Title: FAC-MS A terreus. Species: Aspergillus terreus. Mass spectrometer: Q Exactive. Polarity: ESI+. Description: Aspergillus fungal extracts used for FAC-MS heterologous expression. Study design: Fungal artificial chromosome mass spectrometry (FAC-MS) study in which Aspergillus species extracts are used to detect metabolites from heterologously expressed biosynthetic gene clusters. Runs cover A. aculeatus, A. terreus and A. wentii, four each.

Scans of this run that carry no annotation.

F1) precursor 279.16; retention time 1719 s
(57.0708, 7); (149.0235, 100); (150.0269, 4); (249.0662, 15); (250.0697, 8)

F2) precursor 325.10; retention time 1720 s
(59.0500, 3); (146.0239, 6); (149.0237, 13); (191.1070, 2); (234.0788, 2); (235.0870, 20); (236.0906, 7); (248.0582, 3); (263.0819, 100); (264.0854, 43); (265.0880, 3); (279.0769, 10); (279.0959, 5); (280.0800, 4); (307.0717, 93); (308.0751, 46); (309.0771, 4)

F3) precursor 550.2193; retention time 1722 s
(210.0765, 32); (225.0662, 100); (226.0698, 7); (242.1026, 3); (309.1237, 19); (310.1272, 2)

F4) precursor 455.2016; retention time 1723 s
(84.0815, 3); (86.0971, 6); (98.0971, 4); (123.0808, 3); (167.0164, 6); (185.0271, 5); (200.1073, 13); (203.0739, 6); (214.1229, 100); (215.1265, 8); (228.1383, 4); (244.1336, 12); (245.1363, 3); (271.1807, 19)

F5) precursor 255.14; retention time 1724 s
(55.0551, 4); (69.0707, 3); (70.0659, 3); (81.0706, 3); (83.0863, 3); (93.0706, 3); (95.0861, 4); (98.0607, 100); (107.0497, 2); (109.1016, 3); (123.0807, 3); (131.0494, 30); (132.0528, 6); (137.0964, 3); (163.0755, 5); (173.0964, 46); (174.0997, 11); (177.0549, 8); (179.1067, 3); (191.1069, 25); (192.1102, 7); (196.1123, 3); (210.0921, 3); (212.1395, 3); (213.1236, 5); (219.1019, 54); (220.1052, 18); (224.1033, 12)

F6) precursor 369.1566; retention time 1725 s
(235.0872, 3); (263.0820, 24); (264.0854, 2); (307.0717, 100); (308.0752, 11); (324.0980, 3)

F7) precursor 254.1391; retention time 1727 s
(81.0705, 3); (95.0862, 3); (97.0654, 3); (107.0860, 2); (109.1016, 2); (123.0808, 2); (131.0494, 45); (132.0527, 2); (173.0963, 74); (174.0998, 5); (177.0548, 10); (179.1068, 4); (191.1068, 69); (192.1100, 5); (197.1173, 3); (219.1018, 100); (220.1053, 9); (237.1126, 4); (254.1386, 6)

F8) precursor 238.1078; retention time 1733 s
(59.0501, 6); (91.0550, 3); (105.0341, 17); (120.0449, 3); (148.0761, 3); (163.0757, 19); (173.0966, 4); (191.1071, 17); (192.1104, 5); (202.1231, 4); (221.0813, 100); (222.0847, 6); (238.1078, 5)

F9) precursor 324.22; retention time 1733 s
(146.0240, 4); (234.0793, 2); (235.0870, 20); (236.0905, 3); (248.0586, 3); (263.0819, 97); (264.0854, 14); (279.0769, 10); (307.0718, 100); (308.0751, 16)

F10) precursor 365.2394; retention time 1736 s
(98.0607, 14); (116.0710, 4); (213.1237, 3); (224.1033, 22); (256.1294, 100); (257.1331, 8); (288.1557, 7)

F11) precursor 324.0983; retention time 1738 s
(146.0239, 4); (235.0870, 17); (248.0581, 3); (263.0819, 89); (264.0854, 9); (279.0768, 11); (307.0717, 100); (308.0752, 10)

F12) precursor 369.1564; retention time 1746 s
(235.0869, 3); (263.0818, 23); (264.0853, 2); (307.0717, 100); (308.0750, 11); (324.0980, 3)

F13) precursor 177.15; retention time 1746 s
(59.0500, 78); (95.0861, 3); (101.0603, 2); (103.0395, 7); (107.0861, 3); (121.1016, 4); (122.0604, 3); (128.9511, 2); (131.0858, 2); (149.0236, 100); (150.0269, 7); (159.0807, 2); (159.1170, 3)

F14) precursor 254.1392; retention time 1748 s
(69.0707, 3); (81.0707, 4); (83.0862, 3); (95.0862, 5); (97.0654, 3); (107.0860, 2); (109.0654, 2); (109.1016, 3); (111.0446, 2); (121.1017, 3); (123.0810, 3); (123.1172, 2); (131.0496, 5); (135.1171, 2); (137.0964, 2); (173.0964, 14); (177.0914, 2); (179.1069, 4); (191.1069, 100); (192.1103, 9); (197.1176, 3); (219.1020, 22); (237.1121, 6); (254.1388, 6)

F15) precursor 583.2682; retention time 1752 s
(70.0660, 6); (72.0816, 6); (84.0815, 23); (86.0971, 3); (88.0401, 5); (105.0342, 9); (116.0711, 62); (128.0710, 5); (159.1133, 3); (162.0918, 4); (185.1288, 100); (186.0918, 3); (186.1322, 4); (187.1444, 11); (203.1507, 4); (204.1711, 12); (213.1240, 3); (225.0666, 5); (260.0826, 4); (303.1245, 8); (318.1814, 13); (341.1491, 5); (365.1390, 3)

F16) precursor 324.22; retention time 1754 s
(146.0238, 4); (149.0235, 4); (234.0793, 2); (235.0868, 18); (236.0904, 2); (248.0582, 3); (263.0817, 95); (264.0852, 14); (279.0766, 10); (307.0715, 100); (308.0749, 16)

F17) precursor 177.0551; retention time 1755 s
(59.0500, 73); (95.0861, 2); (103.0395, 3); (107.0860, 3); (121.1016, 5); (122.0604, 4); (128.9511, 3); (131.0857, 2); (149.0236, 100); (150.0269, 5); (159.0808, 2)

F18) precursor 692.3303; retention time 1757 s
(110.0718, 11); (253.1341, 34); (254.1369, 3); (265.1346, 6); (281.1287, 6); (307.0719, 8); (327.1337, 13); (394.1775, 4); (424.1879, 100); (425.1910, 13); (537.2363, 6)

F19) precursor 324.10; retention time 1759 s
(146.0239, 4); (149.0237, 10); (234.0790, 2); (235.0870, 17); (248.0584, 3); (263.0819, 96); (264.0854, 9); (279.0768, 11); (307.0717, 100); (308.0752, 10)

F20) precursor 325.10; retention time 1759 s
(146.0239, 6); (149.0237, 19); (150.0270, 2); (154.1230, 4); (171.1496, 3); (234.0793, 2); (235.0872, 21); (236.0906, 7); (248.0587, 4); (263.0821, 100); (264.0855, 41); (279.0770, 11); (280.0808, 5); (307.0719, 99); (308.0753, 47); (309.0776, 2)

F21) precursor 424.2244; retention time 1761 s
(86.0972, 5); (120.0447, 3); (120.0811, 2); (204.1024, 16); (218.1178, 2); (230.1178, 8); (233.1287, 4); (244.1336, 100); (245.1371, 9); (258.1493, 19); (270.1483, 2); (287.1758, 8)

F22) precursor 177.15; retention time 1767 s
(59.0500, 89); (95.0861, 3); (101.0603, 2); (107.0860, 2); (121.1015, 5); (122.0604, 6); (128.9510, 3); (130.0655, 3); (149.0235, 100); (150.0269, 7); (159.0807, 3); (161.0961, 3)

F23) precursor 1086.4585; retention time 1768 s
(83.0611, 7); (110.0718, 100); (136.0760, 5); (237.0986, 14); (239.1139, 7); (265.0931, 10); (273.1352, 9); (282.1128, 9); (301.1303, 9); (471.1553, 11); (526.1965, 10); (554.1926, 12); (572.2032, 10); (637.2395, 6); (663.2593, 14); (665.2370, 6); (681.2667, 18); (691.2515, 6); (709.2646, 22); (710.2654, 5); (798.3241, 5); (816.3354, 17); (817.3414, 7); (826.3199, 12); (844.3314, 26); (845.3347, 5); (872.3258, 17); (873.3331, 6)

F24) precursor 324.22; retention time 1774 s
(57.0708, 11); (59.0501, 3); (94.0659, 7); (95.0862, 3); (97.0654, 3); (120.0813, 3); (128.0709, 5); (146.0240, 5); (149.0236, 100); (150.0271, 5); (154.1229, 4); (161.0962, 3); (171.1496, 4); (214.1232, 13); (217.0981, 3); (232.1339, 9); (234.0791, 2); (235.0869, 17); (245.1501, 4); (248.0585, 3); (263.0820, 95); (264.0852, 13); (268.1086, 5); (274.0611, 4); (279.0769, 9); (307.0717, 97); (308.0751, 15)

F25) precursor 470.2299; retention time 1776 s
(109.1016, 3); (218.1181, 3); (230.1181, 2); (231.1132, 3); (232.1208, 4); (244.1336, 11); (258.1493, 15); (270.1495, 4); (287.1757, 7); (300.1836, 7); (301.1915, 100); (302.1951, 10); (317.1868, 7); (363.3058, 3); (381.3157, 5); (437.2321, 17); (438.2375, 6)

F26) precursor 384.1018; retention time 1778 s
(56.0504, 100); (86.0971, 3); (136.0428, 35); (161.0965, 5); (249.0661, 81); (250.0697, 9); (260.0949, 3); (268.1083, 5); (304.1077, 6); (384.1013, 74)

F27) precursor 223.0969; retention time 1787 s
(59.0501, 2); (113.9643, 2); (141.9590, 3); (146.0604, 33); (149.0237, 100); (150.0270, 4); (177.0551, 13); (178.0867, 36)

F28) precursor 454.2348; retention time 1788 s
(72.0816, 3); (120.0448, 10); (214.0864, 7); (216.1022, 4); (225.0663, 4); (228.1023, 3); (231.1132, 6); (244.1340, 5); (260.1287, 3); (271.1441, 6); (285.1602, 100); (286.1648, 11); (287.1765, 7); (301.1559, 4); (303.1706, 7); (317.1863, 26); (335.1965, 4); (422.2081, 10); (423.2152, 4); (454.2344, 7)

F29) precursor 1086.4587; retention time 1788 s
(83.0611, 5); (93.0454, 4); (110.0718, 100); (211.1194, 4); (237.0985, 13); (239.1142, 6); (265.0936, 7); (273.1350, 7); (282.1129, 7); (301.1298, 7); (471.1564, 8); (526.1989, 10); (554.1929, 10); (572.2034, 10); (637.2410, 6); (663.2571, 11); (665.2357, 7); (681.2677, 18); (691.2522, 6); (709.2625, 21); (710.2653, 4); (816.3358, 15); (817.3383, 4); (826.3212, 9); (844.3312, 20); (845.3347, 5); (872.3262, 19); (873.3293, 5)

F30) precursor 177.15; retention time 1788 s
(59.0501, 86); (93.0705, 2); (95.0862, 3); (105.0704, 3); (107.0861, 3); (117.0703, 3); (118.0656, 4); (119.0734, 8); (121.1016, 4); (128.0498, 3); (128.9511, 2); (134.0967, 9); (135.0807, 3); (146.0603, 69); (149.0236, 100); (150.0269, 6); (159.0808, 2); (161.0963, 5)

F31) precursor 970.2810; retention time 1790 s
(175.0508, 2); (346.0826, 8); (347.0889, 3); (358.0824, 5); (372.0617, 6); (374.0775, 100); (375.0805, 5); (400.0568, 10); (417.0836, 15); (418.0675, 32); (564.1514, 6); (590.1312, 7)

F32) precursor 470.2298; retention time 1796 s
(218.1178, 3); (230.1179, 2); (231.1131, 2); (232.1212, 4); (244.1336, 10); (246.1365, 2); (258.1492, 14); (270.1487, 2); (287.1759, 6); (300.1833, 6); (301.1913, 100); (302.1948, 9); (317.1862, 7); (381.3147, 2); (437.2317, 20); (438.2373, 5)

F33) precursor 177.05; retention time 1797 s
(59.0500, 84); (93.0705, 2); (95.0861, 3); (105.0704, 5); (107.0861, 3); (117.0703, 4); (118.0655, 5); (119.0734, 12); (121.1015, 4); (128.0498, 4); (128.9512, 2); (134.0967, 12); (135.0807, 4); (146.0602, 95); (149.0236, 100); (150.0268, 5); (159.0808, 2); (159.1171, 2)

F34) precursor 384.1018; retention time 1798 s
(56.0504, 100); (136.0430, 44); (249.0663, 79); (250.0694, 10); (260.0947, 3); (304.1086, 6); (384.1019, 74)

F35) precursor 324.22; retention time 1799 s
(57.0708, 3); (149.0235, 34); (222.1604, 2); (249.0661, 100); (250.0695, 14); (263.0817, 5); (292.0718, 26); (293.0754, 4); (307.0715, 4); (309.1471, 4)

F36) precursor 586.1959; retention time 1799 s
(225.0663, 21); (309.1238, 42); (310.1269, 5); (345.1003, 100); (346.1032, 12)

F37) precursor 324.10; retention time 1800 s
(57.0708, 3); (149.0235, 31); (249.0661, 100); (250.0697, 10); (263.0818, 5); (292.0719, 26); (293.0756, 2); (307.0716, 4); (309.1472, 4)

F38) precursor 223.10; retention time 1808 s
(59.0501, 2); (103.0759, 2); (113.9642, 3); (134.0966, 2); (141.9588, 4); (146.0603, 37); (149.0236, 100); (150.0269, 5); (177.0549, 12); (178.0865, 40); (205.0862, 3)

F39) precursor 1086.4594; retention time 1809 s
(83.0612, 3); (93.0455, 4); (110.0718, 100); (193.0721, 3); (228.1141, 3); (237.0988, 13); (239.1143, 4); (265.0935, 8); (273.1351, 7); (282.1128, 6); (301.1296, 7); (471.1556, 10); (526.1978, 13); (554.1943, 14); (572.2014, 12); (637.2400, 8); (663.2546, 10); (665.2383, 7); (681.2674, 19); (682.2701, 3); (691.2505, 7); (709.2619, 27); (816.3375, 21); (826.3204, 12); (844.3325, 26); (845.3357, 5); (872.3239, 17); (873.3267, 2)

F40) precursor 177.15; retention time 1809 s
(59.0501, 83); (95.0862, 2); (105.0705, 2); (107.0861, 2); (117.0704, 2); (118.0656, 3); (119.0734, 6); (121.1016, 4); (128.9512, 2); (134.0967, 7); (135.0807, 3); (146.0603, 51); (149.0236, 100); (150.0269, 7); (159.0807, 2)

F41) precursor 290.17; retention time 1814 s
(128.0710, 5); (130.0867, 5); (169.0974, 2); (249.0663, 100); (250.0698, 12)

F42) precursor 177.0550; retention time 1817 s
(59.0500, 77); (95.0862, 3); (107.0860, 3); (121.1015, 5); (128.9511, 2); (135.0807, 3); (146.0602, 11); (149.0236, 100); (150.0269, 6); (159.0806, 2)

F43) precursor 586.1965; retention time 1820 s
(225.0662, 21); (309.1237, 45); (310.1272, 5); (345.0999, 100); (346.1033, 11)

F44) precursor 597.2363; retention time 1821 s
(85.0404, 39); (130.0658, 7); (170.0969, 4); (175.1122, 73); (176.1155, 8); (182.0967, 7); (184.1126, 4); (194.0970, 5); (208.0760, 47); (209.0713, 19); (210.0556, 17); (210.0917, 4); (222.0920, 5); (234.0923, 5); (250.0867, 24); (407.1048, 5); (419.1398, 8); (428.1414, 5); (432.1702, 6); (437.1534, 4); (446.1512, 33); (447.1350, 100); (448.1380, 17); (460.1667, 8); (478.1773, 15); (504.1572, 7); (506.1792, 4); (518.2097, 13)

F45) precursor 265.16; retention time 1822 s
(62.0609, 5); (105.0704, 12); (120.0450, 3); (131.0858, 2); (149.0237, 2); (162.0553, 8); (163.0587, 3); (175.1121, 5); (177.0912, 4); (182.0490, 3); (185.0715, 3); (186.0748, 7); (189.0744, 2); (191.0543, 4); (200.0597, 6); (205.1016, 2); (207.1171, 3); (217.0972, 4); (218.1011, 20); (219.1042, 6); (223.1483, 3); (238.0979, 54); (247.1488, 3); (248.0823, 100); (249.0664, 26); (250.1357, 19); (251.1393, 2); (265.1591, 45)

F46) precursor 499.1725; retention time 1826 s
(58.0661, 11); (61.0406, 47); (105.0340, 8); (121.0288, 8); (126.0223, 8); (171.0807, 12); (172.0886, 24); (203.0341, 18); (225.0660, 12); (259.0754, 25); (275.0705, 59); (287.0708, 80); (288.0740, 12); (303.0655, 100); (304.0691, 11); (313.0497, 7); (315.1018, 22); (321.0756, 17); (327.1014, 33); (331.0602, 15); (343.0966, 35); (344.1037, 14); (349.0710, 46); (350.0744, 7); (361.1068, 5); (389.1023, 16); (421.1293, 86); (422.1336, 11)

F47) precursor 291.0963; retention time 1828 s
(128.0709, 3); (232.1335, 4); (247.0871, 2); (249.0661, 100); (250.0695, 34); (291.0961, 14)

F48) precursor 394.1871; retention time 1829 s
(144.0657, 4); (149.0236, 3); (150.0269, 3); (170.0966, 5); (184.1123, 73); (185.1158, 5); (212.1072, 100); (213.1107, 8); (214.1229, 5); (249.0662, 3); (256.1294, 18); (257.1330, 4); (316.1502, 3)

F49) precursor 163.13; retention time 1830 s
(57.0708, 4); (89.0604, 9); (105.0341, 15); (121.0652, 100); (122.0685, 7)

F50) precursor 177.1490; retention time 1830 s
(59.0500, 76); (95.0861, 3); (107.0860, 3); (121.1015, 4); (128.9510, 2); (146.0601, 3); (149.0236, 100); (150.0269, 7); (159.0807, 2)

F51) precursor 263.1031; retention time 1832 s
(130.0655, 12); (146.0604, 5); (170.0604, 3); (185.0714, 40); (186.0749, 2); (188.0710, 13); (217.0976, 100); (218.1012, 9); (231.0770, 3)
